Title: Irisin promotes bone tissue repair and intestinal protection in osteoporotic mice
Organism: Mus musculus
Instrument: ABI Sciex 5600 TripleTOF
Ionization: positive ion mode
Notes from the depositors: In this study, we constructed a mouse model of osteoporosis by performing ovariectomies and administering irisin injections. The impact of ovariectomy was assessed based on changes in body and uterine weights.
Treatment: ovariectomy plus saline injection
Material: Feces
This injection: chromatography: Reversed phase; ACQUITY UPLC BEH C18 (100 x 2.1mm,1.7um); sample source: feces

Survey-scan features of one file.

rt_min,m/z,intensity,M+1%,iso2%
5.02,883.6284,1.3e6,-,-
5.02,292.2399,1.3e6,-,-
5.02,498.3419,1.3e6,-,-
5.02,255.1589,1.1e6,-,-
5.02,106.0735,9.3e5,-,-
5.03,91.0546,7.8e6,8,-
5.03,387.3216,3.0e6,-,-
5.03,632.4117,3.0e6,91,-
5.03,247.1691,2.9e6,18,-
5.03,115.0544,2.0e6,-,-
5.03,183.1167,1.7e6,-,-
5.03,142.0776,1.6e6,-,-
5.03,211.1480,1.5e6,-,-
5.03,582.3459,1.2e6,-,-
5.03,93.3176,1.1e6,-,-
5.03,862.6407,9.9e5,-,-
5.03,227.1430,9.2e5,-,-
5.04,145.1011,6.9e6,14,-
5.04,91.0650,5.5e6,-,-
5.04,157.1011,3.3e6,-,-
5.04,871.5015,2.9e6,41,-
5.04,447.2502,2.8e6,27,-
5.04,781.5608,2.8e6,61,-
5.04,213.1635,2.7e6,-,-
5.04,129.0698,2.7e6,-,-
5.04,128.0621,2.0e6,-,-
5.04,855.5332,2.0e6,52,-
5.04,413.3734,1.7e6,-,-
5.04,836.5553,1.7e6,99,-
5.04,508.3993,1.5e6,-,-
5.04,92.7339,1.3e6,-,-
5.04,259.1692,1.2e6,-,-
5.04,91.1764,1.1e6,-,-
5.04,130.0777,9.7e5,-,-
5.04,204.3935,9.5e5,-,-
5.04,88.9523,9.1e5,-,-
5.04,239.1790,9.0e5,-,-
5.04,209.1324,8.8e5,-,-
5.04,787.5715,8.6e5,-,-
5.05,428.2684,3.6e6,-,-
5.05,440.3365,8.8e5,-,-
5.07,431.2764,3.9e6,30,-
5.08,118.0652,8.4e6,9,-
5.08,708.3873,7.2e6,38,34
5.08,319.1903,4.6e6,24,-
5.08,419.2905,4.4e6,23,-
5.08,119.0731,2.8e6,-,-
5.08,652.3238,1.9e6,40,-
5.08,401.2802,1.9e6,-,-
5.08,664.3966,1.9e6,42,38
5.08,450.3428,1.6e6,-,-
5.08,730.3688,1.3e6,-,-
5.08,141.0101,1.1e6,-,-
5.08,593.3335,1.1e6,-,-
5.08,225.1960,9.1e5,-,-
5.09,875.6222,5.2e6,59,18
5.09,244.6377,4.2e6,-,-
5.09,484.3632,2.3e6,33,-
5.09,403.2482,1.6e6,-,-
5.09,459.2833,1.5e6,-,-
5.09,421.2582,9.9e5,-,-
5.09,482.3603,9.6e5,-,-
5.10,468.2418,1.8e6,-,-
5.10,362.2477,1.3e6,-,-
5.10,444.3685,1.1e6,-,-
5.11,81.0704,7.5e6,-,-
5.11,298.2738,5.6e6,19,-
5.11,280.2633,2.1e6,-,-
5.11,414.3215,1.2e6,-,-
5.11,339.3003,9.1e5,-,-
5.12,268.2634,6.9e6,14,-
5.12,694.5614,2.6e6,59,-
5.12,245.1393,1.4e6,-,-
5.12,489.2628,1.1e6,-,-
5.13,595.3488,1.1e6,-,-
5.14,633.3564,7.5e6,38,-
5.14,89.0647,2.7e6,-,-
5.14,299.2580,2.6e6,-,-
5.14,540.3717,2.4e6,38,-
5.14,437.3372,1.9e6,-,-
5.16,281.2474,4.1e6,19,-
5.16,95.0858,3.1e6,-,-
5.16,317.2686,1.7e6,-,-
5.16,89.1764,1.7e6,-,-
5.16,783.5758,1.5e6,55,-
5.16,385.2735,1.3e6,-,-
5.17,161.1323,6.7e6,14,-
5.17,275.2004,5.0e6,20,-
5.17,394.2946,4.3e6,-,-
5.17,135.1167,4.0e6,-,-
5.17,367.3314,3.9e6,-,-
5.17,175.1481,3.7e6,18,-
5.17,107.0856,3.6e6,-,-
5.17,189.1637,2.7e6,-,-
5.17,417.3369,2.3e6,35,-
5.17,243.2107,2.3e6,-,-
5.17,203.1794,2.1e6,-,-
5.17,289.2163,1.9e6,-,-
5.17,181.1222,1.8e6,-,-
5.17,215.1793,1.8e6,-,-
5.17,321.2570,1.8e6,-,-
5.17,169.1223,1.5e6,-,-
5.17,229.1950,1.3e6,-,-
5.17,398.3044,1.2e6,-,-
5.17,233.1535,1.1e6,-,-
5.17,89.3189,9.9e5,-,-
5.18,405.2636,6.3e6,-,-
5.18,595.3738,5.4e6,42,-
5.18,207.1377,2.0e6,-,-
5.18,99.1355,1.4e6,-,-
5.18,75.5757,1.0e6,-,-
5.18,393.2791,9.6e5,-,-
5.18,203.1430,9.3e5,-,-
5.18,208.0602,8.8e5,-,-
5.19,432.3317,3.3e6,-,-
5.19,286.3101,2.2e6,-,-
5.19,726.5882,1.7e6,-,-
5.19,859.6284,1.5e6,64,-
5.19,369.2422,1.5e6,-,-
5.19,330.2458,1.1e6,-,-
5.19,426.2271,1.0e6,-,-
5.20,397.3102,8.5e6,26,-
5.20,479.3116,4.8e6,-,-
5.20,257.2263,1.0e6,-,-
5.21,433.3317,3.5e6,25,-
5.21,357.3020,2.3e6,-,-
5.21,461.3010,1.4e6,-,-
5.21,361.2738,1.2e6,-,-
5.21,412.2456,1.0e6,-,-
5.21,501.2934,9.9e5,-,-
5.22,182.9852,3.7e6,-,-
5.22,438.3216,2.6e6,-,-
5.22,315.2320,1.9e6,-,-
5.22,450.3207,1.4e6,-,-
5.22,443.2776,9.1e5,-,-
5.24,372.2613,7.4e6,-,-
5.24,407.3268,2.9e6,-,-
5.24,447.3098,2.3e6,-,-
5.24,390.3577,1.3e6,-,-
5.24,472.3141,1.0e6,-,-
5.24,406.2947,9.6e5,-,-
5.25,464.3199,6.0e6,32,-
5.25,446.3092,3.8e6,-,-
5.25,428.2981,2.7e6,-,-
5.25,890.6164,1.3e6,63,-
5.25,527.3879,1.2e6,-,-
5.25,233.1286,8.6e5,-,-
5.26,383.2946,1.2e6,-,-
5.26,199.1693,1.0e6,-,-
5.26,522.3785,9.5e5,-,-
5.26,504.3131,9.1e5,-,-
5.27,327.2683,2.0e6,-,-
5.28,344.3160,2.5e6,-,-
5.28,464.3584,2.3e6,36,-
5.28,413.2668,1.2e6,-,-
5.28,211.1692,8.7e5,-,-
5.29,409.2950,2.1e6,-,-
5.29,440.3370,1.7e6,-,-
5.29,172.1696,1.5e6,-,-
5.29,313.2735,1.0e6,-,-
5.30,413.3367,2.2e6,25,-
5.30,151.0754,2.0e6,-,-
5.30,471.3471,1.8e6,37,-
5.30,177.0546,1.1e6,-,-
5.30,141.9586,1.1e6,-,-
5.30,470.3833,8.8e5,-,-
5.31,401.3402,5.1e6,28,-
5.31,289.1798,3.4e6,-,-
5.31,483.3106,2.3e6,-,-
5.31,307.1905,2.2e6,24,-
5.31,277.2162,2.1e6,-,-
5.31,191.1065,1.5e6,-,-
5.31,306.1829,1.1e6,-,-
5.31,317.1747,1.1e6,-,-
5.31,391.3104,9.7e5,-,-
5.33,443.2887,3.9e6,28,25
5.33,520.4110,1.7e6,-,-
5.33,272.2948,1.5e6,-,-
5.34,556.3636,1.7e6,-,-
5.34,503.3590,1.3e6,-,-
5.36,353.3164,4.3e6,29,-
5.36,469.3316,3.3e6,30,-
5.36,392.3148,2.5e6,-,-
5.36,321.2061,1.9e6,-,-
5.36,328.3210,1.7e6,-,-
5.36,337.2362,1.4e6,-,-
5.36,356.2942,1.3e6,-,-
5.36,374.3051,1.3e6,-,-
5.36,526.3764,1.1e6,-,-
5.37,708.5775,7.7e6,52,12
5.37,297.2426,6.7e6,18,-
5.37,487.3418,4.1e6,28,-
5.37,279.2319,3.6e6,21,-
5.37,720.5886,2.7e6,45,18
5.37,457.2953,1.9e6,25,-
5.37,453.3365,1.5e6,-,-
5.37,252.2684,1.5e6,-,-
5.37,356.2792,1.4e6,-,-
5.37,781.6124,1.4e6,-,-
5.37,451.3205,1.1e6,-,-
5.37,405.3125,1.0e6,-,-
5.38,228.2686,5.8e6,16,-
5.38,828.5651,1.1e6,-,-
5.38,766.6187,8.7e5,-,-
5.38,748.6079,8.5e5,-,-
5.39,286.2742,7.1e6,21,-
5.39,329.2474,2.6e6,-,-
5.39,243.1416,2.4e6,-,-
5.39,347.2582,1.9e6,-,-
5.39,484.3634,1.8e6,-,-
5.39,352.2097,1.3e6,-,-
5.40,431.3157,8.1e6,30,-
5.40,546.3096,2.8e6,32,-
5.40,466.3638,2.6e6,31,22
5.40,416.3372,2.1e6,-,-
5.40,449.3266,1.6e6,-,-
5.40,485.2882,1.6e6,-,-
5.40,467.2773,1.3e6,-,-
5.40,498.3253,1.2e6,-,-
5.42,466.3525,2.0e6,24,-
5.42,464.3373,1.7e6,-,-
5.42,313.2373,1.5e6,-,-
5.43,437.3052,6.8e6,32,-
5.43,450.4056,3.4e6,30,-
5.43,425.3050,2.0e6,-,-
5.43,193.1587,1.3e6,-,-
5.43,275.1642,9.3e5,-,-
5.44,387.2893,6.1e6,26,-
5.44,369.2789,2.7e6,30,-
5.44,515.2789,2.1e6,-,-
5.44,207.1744,1.1e6,-,-
5.44,286.3103,9.5e5,-,-
5.45,429.3000,2.5e6,33,-
5.45,179.1067,1.1e6,-,-
5.45,380.2257,1.0e6,-,-
5.45,316.3211,9.3e5,-,-
5.46,446.3476,1.6e6,32,-
5.47,675.5419,4.3e6,43,-
5.47,228.1200,1.8e6,-,-
5.47,435.3336,1.8e6,-,-
5.47,414.2156,1.5e6,-,-
5.47,290.2843,1.4e6,-,-
5.47,773.4936,1.3e6,-,-
5.47,236.1063,1.1e6,-,-
5.47,446.3124,9.6e5,-,-
5.48,449.3488,8.2e6,28,-
5.48,257.1537,1.9e6,40,-
5.48,163.1481,1.1e6,-,-
5.50,242.2843,4.7e6,16,-
5.50,135.1168,3.9e6,-,-
5.50,783.5752,2.6e6,58,28
5.50,207.1379,2.0e6,-,-
5.50,215.1794,1.7e6,-,-
5.50,223.1692,1.5e6,-,-
5.50,321.2573,1.3e6,-,-
5.50,239.1430,1.2e6,-,-
5.50,503.3957,1.2e6,-,-
5.50,416.3140,1.1e6,-,-
5.50,229.1950,1.1e6,-,-
5.50,841.6187,9.1e5,-,-
5.51,397.3103,7.4e6,26,-
5.51,457.3315,5.6e6,31,-
5.51,525.3745,5.5e6,-,-
5.51,475.3419,2.7e6,30,27
5.51,277.6669,1.7e6,33,-
5.51,303.2319,1.5e6,-,-
5.51,446.3272,1.4e6,44,-
5.51,321.2423,1.4e6,-,-
5.51,445.3317,1.2e6,-,-
5.51,299.2371,1.1e6,-,-
5.51,482.2576,1.0e6,-,-
5.51,690.5664,8.4e5,-,-
5.52,677.5571,2.8e6,44,-
5.52,256.2634,1.5e6,-,-
5.52,317.2478,9.6e5,-,-
5.53,284.2946,2.8e6,-,-
5.53,487.3058,2.6e6,33,-
5.53,692.5826,2.5e6,-,-
5.53,245.7332,1.7e6,-,-
5.53,479.3593,1.1e6,-,-
5.54,405.2638,6.4e6,27,-
5.54,379.3320,2.1e6,-,-
5.54,381.3153,1.9e6,-,-
5.56,343.2633,1.8e6,-,-
5.56,693.5856,1.1e6,-,-
5.56,361.2736,1.0e6,-,-
5.57,408.3109,8.2e6,28,-
5.57,798.5868,7.3e6,39,-
5.57,781.5608,7.1e6,60,-
5.57,337.2527,6.5e6,24,-
5.57,803.5426,4.8e6,62,-
5.57,256.1458,4.5e6,36,-
5.57,145.1011,4.1e6,13,-
5.57,436.3421,4.0e6,27,-
5.57,265.2688,3.8e6,37,-
5.57,265.1510,3.6e6,30,-
5.57,410.2579,3.3e6,63,-
5.57,276.6593,2.9e6,28,-
5.57,429.2407,2.8e6,25,-
5.57,647.5090,2.3e6,34,-
5.57,327.2683,1.7e6,-,-
5.57,598.3372,1.5e6,40,-
5.57,201.1637,1.3e6,-,-
5.57,823.6081,1.2e6,62,-
5.57,247.1404,1.0e6,-,-
5.57,97.8202,9.3e5,-,-
5.59,605.3962,4.6e6,72,-
5.59,330.3003,2.6e6,-,-
5.59,264.1319,2.0e6,41,-
5.59,486.2305,1.3e6,-,-
5.59,373.2491,8.5e5,-,-
5.60,442.3527,6.7e6,33,-
5.60,119.0856,5.9e6,10,-
5.60,255.1268,1.9e6,41,-
5.60,542.3505,8.5e5,-,-
5.61,135.0805,2.4e6,-,-
5.61,281.1385,1.6e6,-,-
5.61,333.1698,1.5e6,-,-
5.61,716.5097,8.8e5,-,-
5.62,460.2695,5.6e6,28,-
5.62,437.1937,4.6e6,24,-
5.62,514.3164,3.1e6,28,-
5.62,453.1673,1.7e6,-,-
5.62,165.0910,1.5e6,-,-
5.62,356.3158,9.2e5,-,-
5.63,354.3369,6.9e6,24,-
5.63,225.1849,2.0e6,-,-
5.63,323.2218,1.4e6,-,-
5.63,406.3317,9.7e5,-,-
5.64,162.0550,1.5e6,-,-
5.64,144.0655,9.7e5,-,-
5.65,208.0605,1.9e6,-,-
5.65,86.0606,1.1e6,-,-
5.65,216.1958,8.5e5,-,-
5.66,386.3267,8.8e6,23,-
5.66,146.0601,2.1e6,-,-
5.66,234.6246,1.0e6,-,-
5.68,406.2954,7.1e6,28,-
5.68,314.3055,2.9e6,-,-
5.68,255.1379,1.9e6,-,-
5.68,411.2507,1.4e6,-,-
5.68,325.2528,1.0e6,-,-
5.68,439.3560,8.7e5,-,-
5.69,602.3298,4.5e6,32,-
5.69,342.3005,8.6e5,-,-
5.70,183.0805,3.8e6,16,-
5.70,443.3159,1.8e6,-,-
5.71,385.2742,1.8e6,-,-
5.71,505.3751,1.4e6,32,-
5.71,230.2116,1.1e6,-,-
5.72,409.3425,5.1e6,25,-
5.72,142.0264,4.0e6,-,-
5.72,485.3263,3.8e6,32,-
5.72,469.3314,2.9e6,23,-
5.72,227.1279,1.7e6,-,-
5.72,376.3060,1.1e6,-,-
5.72,143.0338,8.9e5,-,-
5.75,149.0961,4.0e6,12,10
5.75,99.5315,2.7e6,-,-
5.75,82.5376,1.1e6,-,-
5.76,385.3104,4.2e6,26,-
5.76,154.9902,3.7e6,-,-
5.77,346.3317,2.5e6,23,-
5.77,526.2472,1.9e6,30,-
5.77,94.0455,1.8e6,-,-
5.77,139.0179,1.3e6,-,-
5.77,367.2998,1.2e6,-,-
5.77,130.0500,1.1e6,-,-
5.78,374.3629,6.0e6,22,-
5.78,111.0394,5.5e6,-,-
5.78,153.1386,4.8e6,-,-
5.78,89.5072,3.1e6,-,-
5.78,423.3238,2.8e6,25,-
5.78,97.9918,1.5e6,-,-
5.78,405.3121,1.3e6,-,-
5.78,405.3004,1.3e6,-,-
5.78,110.5219,1.2e6,-,-
5.78,401.2689,1.1e6,-,-
5.79,572.3192,1.3e6,-,-
5.80,452.4215,1.2e6,-,-
5.81,375.2804,1.7e6,-,-
5.81,102.5358,1.4e6,-,-
5.81,235.6325,1.4e6,-,-
5.83,99.0921,5.0e6,7,-
5.83,112.0181,2.9e6,-,-
5.83,113.9639,1.7e6,-,-
5.83,390.3216,1.6e6,-,-
5.83,139.1229,1.3e6,-,-
5.83,270.2794,1.3e6,-,-
5.84,81.5211,4.2e6,-,-
5.85,111.0205,7.2e6,-,-
5.85,441.3365,7.2e6,26,-
5.85,459.3472,6.6e6,32,-
5.85,316.3212,2.9e6,-,-
5.85,109.0226,1.0e6,-,-
5.86,401.3419,2.9e6,-,-
5.86,251.1644,1.4e6,-,-
5.86,111.1170,1.0e6,-,-
5.87,487.3418,3.1e6,30,-
5.87,383.3311,1.8e6,31,-
